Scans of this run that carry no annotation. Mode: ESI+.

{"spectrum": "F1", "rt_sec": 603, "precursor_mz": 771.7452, "mass": [211.206, 495.442, 496.444, 497.449, 498.453, 523.473, 524.477, 525.481, 526.484, 551.511, 552.508, 553.509, 554.515], "rel": [0.022, 0.121, 0.565, 0.901, 0.730, 0.109, 0.540, 1.000, 0.870, 0.032, 0.143, 0.367, 0.337]}

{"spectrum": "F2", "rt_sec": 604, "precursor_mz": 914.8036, "mass": [88.113, 259.200, 339.291, 523.468, 551.504, 575.508, 577.513, 577.539, 579.541, 601.518, 603.534, 605.553, 615.495, 627.518, 632.603, 769.628, 879.754, 896.828, 896.858, 897.759, 897.865, 914.802], "rel": [0.047, 0.010, 0.025, 0.036, 0.007, 0.011, 0.036, 0.009, 0.011, 0.025, 0.230, 0.091, 0.047, 0.007, 0.009, 0.006, 0.031, 0.008, 0.012, 0.107, 0.007, 1.000]}

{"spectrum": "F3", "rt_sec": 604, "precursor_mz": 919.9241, "mass": [88.114, 116.144, 339.286, 575.503, 577.512, 578.515, 601.531, 602.527, 603.537, 604.539, 606.556, 619.531, 620.534, 621.500, 623.521, 649.519, 859.679, 884.782, 902.794, 903.726, 903.765, 919.914], "rel": [0.050, 0.121, 0.057, 1.000, 0.067, 0.057, 0.108, 0.157, 0.238, 0.407, 0.058, 0.184, 0.391, 0.217, 0.046, 0.266, 0.081, 0.139, 0.403, 0.093, 0.141, 0.420]}

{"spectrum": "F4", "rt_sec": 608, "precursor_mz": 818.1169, "mass": [184.069, 235.202, 264.274, 265.266, 495.421, 518.537, 519.441, 521.445, 521.469, 523.479, 545.461, 547.443, 547.475, 549.468, 549.490, 551.493, 573.465, 573.494, 575.503, 575.521, 577.481], "rel": [0.037, 0.063, 0.089, 0.246, 0.122, 0.031, 0.480, 0.172, 0.370, 0.094, 0.257, 0.096, 0.762, 0.285, 1.000, 0.323, 0.131, 0.033, 0.419, 0.066, 0.231]}

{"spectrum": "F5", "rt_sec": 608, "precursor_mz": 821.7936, "mass": [237.222, 265.253, 285.244, 313.275, 339.290, 496.447, 521.457, 522.460, 523.470, 524.478, 547.473, 548.476, 549.487, 550.490, 575.504, 576.507, 577.520, 578.522, 603.537, 604.540, 804.720, 819.125], "rel": [0.056, 0.051, 0.044, 0.047, 0.047, 0.036, 0.790, 0.957, 0.198, 0.323, 0.430, 0.594, 0.750, 1.000, 0.500, 0.746, 0.309, 0.543, 0.207, 0.471, 0.239, 0.065]}

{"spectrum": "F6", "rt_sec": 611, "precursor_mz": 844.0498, "mass": [233.187, 237.244, 264.272, 289.260, 521.465, 523.463, 544.551, 545.445, 545.461, 547.472, 549.493, 561.569, 571.460, 573.493, 575.492, 575.528, 577.516, 599.508, 601.510, 603.526, 826.820, 827.714], "rel": [0.157, 0.120, 0.154, 0.125, 0.513, 0.201, 0.353, 0.280, 0.111, 0.183, 0.264, 0.116, 0.175, 0.348, 0.787, 0.159, 1.000, 0.108, 0.192, 0.324, 0.225, 0.352]}

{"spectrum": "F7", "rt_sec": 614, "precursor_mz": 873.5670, "mass": [263.237, 311.259, 339.290, 340.294, 548.476, 549.489, 550.492, 573.487, 574.491, 575.502, 576.505, 577.520, 578.522, 599.504, 600.507, 601.519, 602.522, 603.535, 604.537, 628.539, 838.737, 856.747], "rel": [0.097, 0.091, 0.195, 0.132, 0.134, 0.248, 0.453, 0.804, 1.000, 0.812, 0.999, 0.172, 0.301, 0.133, 0.269, 0.605, 0.852, 0.434, 0.700, 0.142, 0.196, 0.768]}

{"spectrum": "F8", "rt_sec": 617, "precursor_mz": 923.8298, "mass": [293.226, 311.236, 312.242, 313.272, 339.291, 576.503, 577.519, 578.523, 600.509, 623.503, 624.507, 649.521, 650.522, 906.762, 920.839], "rel": [0.034, 0.077, 0.042, 0.031, 0.033, 0.025, 0.642, 1.000, 0.028, 0.148, 0.312, 0.112, 0.291, 0.278, 0.033]}

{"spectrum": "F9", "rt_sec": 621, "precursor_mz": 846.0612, "mass": [149.129, 289.243, 521.459, 523.456, 523.479, 547.472, 549.485, 549.540, 563.498, 563.519, 573.499, 573.547, 575.509, 576.503, 577.521, 591.529, 601.537, 603.533, 661.626, 828.822, 829.720, 831.769], "rel": [0.032, 0.038, 0.039, 0.064, 0.077, 1.000, 0.703, 0.026, 0.062, 0.027, 0.198, 0.054, 0.964, 0.040, 0.648, 0.027, 0.069, 0.451, 0.043, 0.113, 0.265, 0.049]}

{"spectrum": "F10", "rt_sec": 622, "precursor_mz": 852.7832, "mass": [549.487, 550.491, 551.495, 552.499, 553.501, 554.518, 576.508, 577.511, 578.516, 579.522, 580.529, 581.532, 604.538, 605.539, 606.545, 607.548, 835.755, 850.056, 852.785], "rel": [0.018, 0.093, 0.219, 0.272, 0.159, 0.006, 0.022, 0.071, 0.117, 0.150, 0.116, 0.077, 0.015, 0.051, 0.076, 0.059, 0.026, 0.006, 1.000]}

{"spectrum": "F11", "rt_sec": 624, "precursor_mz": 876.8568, "mass": [265.253, 266.257, 339.291, 340.294, 549.486, 550.493, 551.496, 575.504, 576.507, 577.510, 578.522, 579.525, 601.521, 602.525, 603.532, 604.538, 605.542, 630.555, 631.560, 841.758, 859.768, 873.997], "rel": [0.047, 0.040, 0.053, 0.070, 0.037, 0.078, 0.074, 0.580, 1.000, 0.958, 0.324, 0.312, 0.060, 0.219, 0.466, 0.686, 0.713, 0.033, 0.044, 0.048, 0.370, 0.060]}

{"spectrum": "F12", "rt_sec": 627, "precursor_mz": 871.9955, "mass": [121.100, 250.257, 339.293, 515.502, 549.478, 572.583, 573.479, 573.503, 574.492, 575.512, 577.525, 587.498, 589.526, 590.529, 599.491, 601.496, 601.521, 603.539, 605.574, 615.625, 853.763, 854.819], "rel": [0.049, 0.053, 0.170, 0.114, 0.157, 0.340, 0.144, 0.074, 0.060, 0.114, 0.081, 0.054, 1.000, 0.109, 0.110, 0.062, 0.284, 0.894, 0.041, 0.042, 0.169, 0.049]}

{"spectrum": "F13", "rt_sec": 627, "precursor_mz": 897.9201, "mass": [271.250, 551.499, 552.510, 575.496, 575.520, 575.545, 577.514, 597.499, 598.599, 599.509, 603.550, 615.624, 625.521, 627.554, 879.720, 879.754, 880.866, 881.754, 894.887], "rel": [0.151, 0.292, 0.292, 0.361, 0.139, 0.157, 0.418, 0.160, 0.757, 0.529, 0.595, 0.292, 0.294, 0.197, 0.349, 1.000, 0.155, 0.461, 0.313]}

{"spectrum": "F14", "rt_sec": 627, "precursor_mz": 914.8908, "mass": [284.294, 566.546, 589.516, 590.526, 591.526, 593.545, 601.519, 603.531, 604.536, 605.543, 610.873, 611.879, 612.885, 614.521, 614.622, 615.531, 617.544, 629.541, 632.634, 650.645, 896.881, 897.788], "rel": [0.027, 0.030, 0.039, 0.041, 0.122, 0.028, 0.032, 0.081, 0.093, 0.091, 0.131, 0.147, 0.074, 0.053, 0.067, 0.267, 0.028, 0.029, 1.000, 0.245, 0.552, 0.098]}

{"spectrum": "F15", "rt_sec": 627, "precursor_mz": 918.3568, "mass": [612.886, 613.892, 614.895, 918.355], "rel": [0.096, 0.820, 0.105, 1.000]}

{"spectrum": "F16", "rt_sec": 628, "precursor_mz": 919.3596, "mass": [88.113, 612.899, 613.892, 614.896, 615.898, 919.357], "rel": [0.029, 0.013, 0.317, 0.607, 0.039, 1.000]}

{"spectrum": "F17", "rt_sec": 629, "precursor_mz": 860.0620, "mass": [265.252, 265.273, 529.491, 537.495, 551.514, 553.512, 561.493, 563.482, 563.507, 565.518, 575.486, 575.508, 576.492, 576.511, 577.526, 579.529, 589.541, 591.559, 592.753, 603.538, 605.544, 841.765], "rel": [0.031, 0.023, 0.077, 0.054, 0.192, 0.039, 0.076, 0.049, 0.084, 0.046, 0.027, 0.027, 0.040, 0.135, 1.000, 0.050, 0.034, 0.040, 0.027, 0.437, 0.068, 0.056]}

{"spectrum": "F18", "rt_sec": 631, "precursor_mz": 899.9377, "mass": [271.255, 289.250, 313.272, 339.297, 575.522, 577.519, 579.535, 599.489, 599.521, 600.495, 601.519, 603.539, 604.531, 626.511, 627.548, 629.537, 631.556, 882.860, 883.770, 897.358, 897.879], "rel": [0.020, 0.036, 0.093, 0.065, 0.020, 1.000, 0.021, 0.021, 0.025, 0.042, 0.339, 0.136, 0.038, 0.041, 0.224, 0.026, 0.033, 0.030, 0.108, 0.020, 0.026]}

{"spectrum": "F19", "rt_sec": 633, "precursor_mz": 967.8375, "mass": [59.065, 133.139, 603.511, 603.554, 882.761, 907.764, 907.789, 909.755, 909.783, 950.832, 967.846], "rel": [0.031, 0.008, 0.076, 0.024, 0.360, 0.110, 0.064, 0.012, 0.037, 0.008, 1.000]}

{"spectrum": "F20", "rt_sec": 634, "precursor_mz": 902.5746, "mass": [247.242, 265.252, 339.290, 575.505, 577.521, 601.613, 603.533, 604.575, 604.952, 604.984, 605.150, 605.325, 605.516, 605.721, 631.567, 867.783, 885.792, 899.938], "rel": [0.026, 0.080, 0.083, 0.061, 0.023, 0.059, 1.000, 0.120, 0.090, 0.025, 0.046, 0.273, 0.123, 0.190, 0.053, 0.033, 0.292, 0.057]}

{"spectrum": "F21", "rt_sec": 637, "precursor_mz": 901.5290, "mass": [265.253, 289.253, 313.276, 339.291, 340.297, 575.498, 576.509, 577.520, 578.522, 579.537, 580.542, 601.520, 602.523, 603.536, 604.540, 627.532, 628.541, 629.551, 630.554, 866.768, 884.786, 885.790], "rel": [0.038, 0.049, 0.034, 0.095, 0.035, 0.060, 0.078, 0.473, 0.712, 0.032, 0.043, 0.524, 0.946, 1.000, 0.601, 0.091, 0.207, 0.064, 0.066, 0.045, 0.278, 0.178]}

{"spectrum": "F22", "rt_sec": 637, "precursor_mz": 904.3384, "mass": [265.253, 266.257, 339.291, 340.294, 576.508, 577.519, 578.524, 579.527, 603.534, 604.538, 605.541, 630.556, 631.561, 886.797, 887.800], "rel": [0.043, 0.025, 0.027, 0.021, 0.022, 0.043, 0.077, 0.026, 0.752, 1.000, 0.397, 0.050, 0.025, 0.084, 0.069]}

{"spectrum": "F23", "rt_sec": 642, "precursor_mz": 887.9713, "mass": [339.290, 519.510, 531.487, 547.535, 564.505, 577.515, 579.542, 587.487, 588.526, 589.518, 602.541, 603.526, 604.536, 605.544, 630.559, 631.567, 869.775, 869.800, 884.913], "rel": [0.037, 0.037, 0.062, 0.044, 0.038, 0.045, 0.052, 0.052, 0.052, 0.208, 0.040, 0.358, 0.741, 1.000, 0.071, 0.061, 0.126, 0.066, 0.064]}

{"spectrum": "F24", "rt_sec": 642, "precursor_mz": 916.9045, "mass": [265.254, 279.270, 339.291, 563.505, 575.505, 577.522, 589.521, 591.536, 603.535, 605.549, 615.568, 617.551, 619.566, 629.553, 631.568, 634.651, 643.569, 645.583, 881.798, 899.809, 913.910], "rel": [0.047, 0.021, 0.036, 0.022, 0.028, 0.069, 0.342, 0.168, 0.698, 0.024, 0.033, 1.000, 0.041, 0.102, 0.290, 0.024, 0.073, 0.044, 0.029, 0.234, 0.037]}

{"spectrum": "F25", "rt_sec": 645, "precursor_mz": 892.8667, "mass": [564.505, 565.518, 577.516, 578.521, 579.525, 590.519, 591.529, 592.537, 593.541, 595.585, 603.534, 604.536, 605.538, 606.551, 607.553, 617.554, 618.552, 619.561, 621.572, 633.579, 857.724, 875.793], "rel": [0.046, 0.076, 0.084, 0.143, 0.147, 0.048, 0.432, 0.779, 1.000, 0.023, 0.096, 0.230, 0.509, 0.042, 0.059, 0.041, 0.092, 0.169, 0.023, 0.032, 0.029, 0.092]}

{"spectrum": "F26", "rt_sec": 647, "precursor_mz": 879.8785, "mass": [239.237, 265.253, 550.492, 551.505, 552.508, 577.519, 578.523, 579.534, 580.538, 605.551, 606.554, 607.567, 608.569, 634.587, 862.798, 877.015], "rel": [0.032, 0.032, 0.029, 0.161, 0.263, 0.741, 0.970, 0.763, 1.000, 0.627, 0.919, 0.025, 0.048, 0.036, 0.097, 0.046]}

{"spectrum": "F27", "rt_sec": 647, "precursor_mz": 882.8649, "mass": [552.507, 553.513, 554.512, 555.509, 577.523, 578.523, 579.527, 580.533, 581.538, 582.544, 583.545, 605.547, 606.556, 607.557, 608.557, 609.565, 865.801, 880.000], "rel": [0.047, 0.067, 0.080, 0.053, 0.099, 0.273, 0.640, 1.000, 0.984, 0.759, 0.512, 0.081, 0.197, 0.515, 0.622, 0.433, 0.032, 0.027]}

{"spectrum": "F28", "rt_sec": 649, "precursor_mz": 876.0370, "mass": [265.253, 575.504, 576.507, 577.519, 578.524, 602.518, 603.535, 604.539, 605.539, 858.778, 859.794], "rel": [0.024, 0.300, 0.576, 1.000, 0.051, 0.037, 0.494, 0.281, 0.023, 0.023, 0.039]}

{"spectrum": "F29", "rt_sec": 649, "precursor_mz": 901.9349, "mass": [339.283, 577.525, 578.518, 601.521, 602.526, 602.629, 603.536, 604.536, 883.768, 884.775, 885.774, 901.938], "rel": [0.026, 0.057, 0.066, 0.074, 0.123, 0.021, 1.000, 0.106, 0.023, 0.053, 0.033, 0.027]}

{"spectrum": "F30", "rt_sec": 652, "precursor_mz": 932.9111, "mass": [265.253, 576.507, 577.516, 578.523, 579.527, 603.536, 604.539, 605.542, 606.555, 607.558, 630.556, 631.565, 632.570, 633.573, 635.591, 658.587, 659.590, 660.601, 661.604, 897.819, 915.831, 929.877], "rel": [0.030, 0.041, 0.067, 0.091, 0.084, 0.325, 0.718, 0.728, 0.178, 0.176, 0.096, 0.499, 0.956, 1.000, 0.030, 0.106, 0.149, 0.044, 0.058, 0.039, 0.300, 0.054]}

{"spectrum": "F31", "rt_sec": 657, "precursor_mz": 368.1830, "mass": [88.112, 89.115, 90.119, 102.096, 102.131, 149.021, 161.130, 162.136, 257.228, 268.035, 287.278, 323.312, 333.288, 351.226, 351.291], "rel": [1.000, 0.415, 0.101, 0.028, 0.028, 0.045, 0.070, 0.047, 0.045, 0.045, 0.031, 0.067, 0.051, 0.052, 0.069]}

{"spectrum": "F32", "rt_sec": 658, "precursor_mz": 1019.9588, "mass": [102.129, 103.130, 104.072, 369.352, 603.550, 709.604, 735.627, 737.697, 937.826, 938.820, 961.826, 1016.686], "rel": [0.067, 0.026, 0.032, 0.547, 0.049, 0.061, 0.035, 0.090, 1.000, 0.067, 0.026, 0.041]}

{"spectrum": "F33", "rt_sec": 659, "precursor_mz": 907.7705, "mass": [523.472, 524.476, 551.504, 552.508, 577.520, 578.523, 579.535, 580.537, 605.550, 606.554, 607.566, 608.568, 633.582, 634.585, 636.603, 661.612, 662.618, 890.828, 904.957], "rel": [0.041, 0.053, 0.146, 0.218, 0.332, 0.488, 0.460, 0.620, 0.767, 1.000, 0.583, 0.787, 0.516, 0.774, 0.020, 0.037, 0.093, 0.115, 0.061]}

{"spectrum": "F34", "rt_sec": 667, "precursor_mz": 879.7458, "mass": [551.503, 552.509, 577.519, 578.524, 579.531, 580.538, 597.487, 604.541, 605.551, 606.554, 862.800, 876.983], "rel": [0.055, 0.099, 0.480, 0.910, 0.732, 1.000, 0.036, 0.054, 0.430, 0.806, 0.054, 0.027]}

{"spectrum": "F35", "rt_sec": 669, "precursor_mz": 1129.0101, "mass": [547.475, 549.486, 551.508, 573.492, 575.505, 577.520, 601.522, 603.535, 811.716, 829.724, 837.739, 846.767, 855.742, 857.756, 883.781, 1043.879, 1043.909, 1111.987, 1129.015], "rel": [0.062, 0.053, 0.013, 0.070, 0.076, 0.146, 0.032, 0.088, 0.014, 0.343, 0.009, 0.007, 0.111, 0.034, 0.025, 0.008, 0.010, 0.029, 1.000]}

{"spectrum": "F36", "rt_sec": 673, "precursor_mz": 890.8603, "mass": [563.499, 575.504, 577.521, 589.524, 590.521, 591.547, 593.591, 603.532, 605.555, 617.582, 619.604, 631.580, 645.618, 873.831], "rel": [0.028, 0.077, 0.106, 0.021, 0.031, 1.000, 0.059, 0.215, 0.026, 0.245, 0.510, 0.020, 0.055, 0.088]}

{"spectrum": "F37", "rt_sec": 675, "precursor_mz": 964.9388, "mass": [551.493, 552.496, 577.516, 578.523, 579.525, 580.530, 581.531, 606.546, 607.557, 608.561, 635.588, 636.593, 661.611, 662.615, 663.622, 664.624, 665.626, 688.628, 689.629, 690.635, 691.640, 947.884], "rel": [0.051, 0.050, 0.064, 0.264, 0.630, 0.620, 0.331, 0.081, 0.102, 0.077, 0.071, 0.069, 0.083, 0.306, 0.738, 1.000, 0.661, 0.109, 0.416, 0.627, 0.458, 0.169]}

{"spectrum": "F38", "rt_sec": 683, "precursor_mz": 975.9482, "mass": [563.504, 564.508, 577.521, 578.524, 591.536, 592.541, 603.538, 604.539, 605.550, 606.557, 648.603, 662.616, 674.618, 675.631, 676.634, 688.637, 690.646, 701.646, 702.651, 704.660, 716.664, 958.893], "rel": [0.049, 0.065, 0.357, 0.494, 0.072, 0.106, 0.095, 0.161, 0.053, 0.082, 0.070, 0.041, 0.078, 0.504, 1.000, 0.080, 0.041, 0.215, 0.502, 0.040, 0.053, 0.113]}

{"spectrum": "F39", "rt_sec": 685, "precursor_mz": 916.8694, "mass": [296.332, 324.360, 575.506, 577.515, 589.521, 591.533, 603.536, 617.555, 647.614, 899.857, 899.936], "rel": [0.028, 0.026, 0.433, 0.106, 0.021, 0.026, 1.000, 0.290, 0.023, 0.030, 0.024]}

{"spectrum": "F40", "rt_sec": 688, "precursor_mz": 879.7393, "mass": [551.501, 552.514, 575.498, 577.517, 578.522, 579.532, 580.535, 597.493, 603.530, 604.545, 605.551, 606.552, 862.802, 877.019], "rel": [0.051, 0.107, 0.028, 0.484, 0.902, 0.892, 1.000, 0.057, 0.043, 0.079, 0.445, 0.757, 0.027, 0.029]}

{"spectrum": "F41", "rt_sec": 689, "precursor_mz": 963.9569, "mass": [551.504, 552.508, 577.520, 578.523, 579.535, 580.538, 605.551, 606.554, 607.567, 608.571, 633.585, 634.585, 635.596, 636.600, 661.615, 662.618, 663.630, 664.632, 689.644, 690.649, 718.679, 946.891], "rel": [0.165, 0.215, 0.377, 0.614, 0.187, 0.259, 0.072, 0.134, 0.029, 0.053, 0.030, 0.067, 0.047, 0.073, 0.219, 0.456, 0.357, 0.716, 0.451, 1.000, 0.038, 0.070]}

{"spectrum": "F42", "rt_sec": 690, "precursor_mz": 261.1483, "mass": [77.037, 95.087, 98.978, 99.981, 140.003, 142.041, 159.030, 160.004, 200.062, 201.054, 201.066, 202.041, 242.966], "rel": [0.054, 0.181, 1.000, 0.434, 0.807, 0.148, 0.352, 0.314, 0.088, 0.088, 0.395, 0.352, 0.290]}

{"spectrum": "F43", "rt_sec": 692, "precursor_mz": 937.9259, "mass": [523.476, 524.476, 551.503, 552.507, 579.535, 580.539, 607.567, 608.573, 635.599, 636.605, 663.631, 664.634, 691.665, 692.661], "rel": [0.054, 0.065, 0.292, 0.429, 0.075, 0.134, 0.036, 0.079, 0.140, 0.290, 0.393, 1.000, 0.051, 0.176]}

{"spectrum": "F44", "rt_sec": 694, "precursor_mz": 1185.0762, "mass": [575.500, 577.518, 601.523, 603.532, 604.562, 605.548, 629.540, 629.564, 631.573, 857.755, 883.776, 885.793, 911.798, 911.834, 1019.886, 1020.915, 1117.773, 1167.910, 1168.023, 1168.064, 1181.258, 1185.074], "rel": [0.024, 0.059, 0.027, 0.196, 0.009, 0.080, 0.007, 0.005, 0.023, 0.029, 0.054, 0.207, 0.043, 0.012, 0.017, 0.022, 0.011, 0.010, 0.015, 0.019, 0.005, 1.000]}

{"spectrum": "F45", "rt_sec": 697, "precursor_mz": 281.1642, "mass": [121.029, 122.031, 123.033, 149.022, 150.026, 151.028, 205.086, 206.089, 207.091, 281.166], "rel": [0.035, 0.038, 0.032, 0.578, 0.849, 1.000, 0.041, 0.069, 0.147, 0.239]}

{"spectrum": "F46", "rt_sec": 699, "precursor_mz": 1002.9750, "mass": [577.519, 591.536, 603.535, 605.552, 617.552, 619.566, 631.568, 675.626, 689.645, 701.644, 703.661, 715.661, 729.678, 985.921], "rel": [0.200, 0.116, 0.340, 0.154, 0.024, 0.025, 0.041, 0.123, 0.048, 0.118, 1.000, 0.076, 0.218, 0.060]}

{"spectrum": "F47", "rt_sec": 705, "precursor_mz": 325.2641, "mass": [84.083, 86.098, 88.112, 127.085, 140.083, 141.036, 149.024, 150.024, 165.039, 182.086, 196.150, 204.978, 205.082, 223.109, 238.151, 241.127, 242.183, 248.143, 264.997, 265.991, 279.156, 280.174], "rel": [0.130, 0.059, 1.000, 0.071, 0.056, 0.075, 0.193, 0.133, 0.061, 0.043, 0.088, 0.203, 0.136, 0.130, 0.158, 0.049, 0.074, 0.075, 0.128, 0.077, 0.079, 0.211]}

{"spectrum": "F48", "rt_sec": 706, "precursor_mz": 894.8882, "mass": [551.501, 593.556, 593.591, 594.543, 595.527, 607.554, 621.547, 621.617, 623.583, 649.603, 649.654, 829.676, 859.667, 859.726, 877.723, 877.851, 894.899], "rel": [0.123, 0.022, 0.037, 0.052, 0.035, 0.020, 0.024, 1.000, 0.034, 0.030, 0.029, 0.060, 0.022, 0.084, 0.039, 0.077, 0.234]}

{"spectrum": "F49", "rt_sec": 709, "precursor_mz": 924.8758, "mass": [367.337, 369.352, 601.519, 603.514, 603.536, 623.572, 624.581, 625.524, 625.582, 627.535, 649.574, 650.593, 651.604, 889.771, 907.782, 924.873], "rel": [0.024, 0.166, 0.056, 0.027, 0.045, 0.081, 0.175, 0.079, 0.263, 0.039, 0.031, 0.081, 0.937, 0.026, 0.024, 1.000]}

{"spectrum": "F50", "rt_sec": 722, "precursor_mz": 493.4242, "mass": [60.084, 102.128, 103.131, 433.126], "rel": [0.026, 1.000, 0.280, 0.045]}

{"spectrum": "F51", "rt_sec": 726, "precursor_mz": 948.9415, "mass": [577.521, 605.553, 621.620, 647.635, 649.649, 675.666, 931.907], "rel": [0.130, 0.039, 0.078, 0.060, 0.647, 1.000, 0.116]}

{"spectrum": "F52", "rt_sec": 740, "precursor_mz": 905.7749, "mass": [577.520, 578.523, 603.537, 604.539, 605.546, 606.552, 623.502, 631.568, 632.570, 888.807, 902.910], "rel": [0.154, 0.271, 0.155, 0.411, 0.729, 1.000, 0.025, 0.084, 0.218, 0.074, 0.023]}

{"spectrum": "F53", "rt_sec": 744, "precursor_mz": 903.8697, "mass": [603.536, 604.540, 886.797], "rel": [0.520, 1.000, 0.058]}

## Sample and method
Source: Homo sapiens
Study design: Lipidomics of HuH-7_Lok liver cell lines with stable overexpression or shRNA knockdown of NAFLD-associated genes such as PNPLA3, GCKR, PPP1R3B and TM6SF2. All cells were loaded with oleate-BSA before collection. The design compares modified lines with vector or non-targeting controls.
Strain: HuH-7_Lok
Dose: 200 µM oleate for 24 h
Medium: delipidated serum DMEM
Genotype: PNPLA3 wild type overexpression
Treatment: BSA-oleate
Material: HuH-7_Lok liver cell line cells
Data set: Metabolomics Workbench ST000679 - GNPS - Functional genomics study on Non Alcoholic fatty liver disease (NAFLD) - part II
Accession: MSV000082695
